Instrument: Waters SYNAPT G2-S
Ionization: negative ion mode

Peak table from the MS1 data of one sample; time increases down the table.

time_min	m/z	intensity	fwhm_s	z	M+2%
4.06	387.076	1.5e3	20	-	-
4.06	295.117	1.2e3	20	-	-
4.06	205.051	1.2e3	35	-	-
4.06	309.132	9.6e2	32	-	-
4.06	167.072	6.8e2	49	-	-
4.06	269.140	5.8e2	28	-	-
4.12	309.134	1.8e3	37	-	-
4.12	341.033	1.3e3	17	-	-
4.12	384.174	1.3e3	37	-	-
4.12	285.172	1.3e3	24	-	-
4.12	359.122	1.2e3	28	-	-
4.12	322.132	8.5e2	33	-	-
4.12	316.122	7.1e2	53	-	-
4.12	348.149	4.9e2	65	-	-
4.12	437.145	3.7e2	20	-	-
4.12	397.859	2.9e2	32	-	-
4.12	194.905	2.8e2	28	-	-
4.20	528.118	1.3e3	25	-	-
4.20	271.028	8.6e2	21	-	-
4.20	331.077	7.0e2	28	-	-
4.20	181.087	5.7e2	28	-	-
4.20	215.071	3.9e2	32	-	-
4.20	339.869	2.7e2	24	-	-
4.25	332.020	1.7e3	20	-	-
4.25	437.108	1.6e3	20	-	-
4.25	197.119	1.4e3	17	-	-
4.25	451.123	1.2e3	17	-	-
4.25	353.033	1.0e3	12	-	-
4.25	223.097	7.7e2	74	-	-
4.25	349.187	5.1e2	49	-	-
4.25	419.192	3.7e2	93	-	-
4.25	291.123	3.2e2	32	-	-
4.25	457.209	2.8e2	33	-	-
4.33	471.185	1.7e3	24	-	-
4.33	539.250	1.6e3	37	1	-
4.33	412.132	1.3e3	12	-	-
4.33	421.112	1.1e3	35	-	-
4.33	483.151	1.0e3	20	-	-
4.33	554.132	1.0e3	17	-	-
4.33	259.155	6.2e2	33	-	-
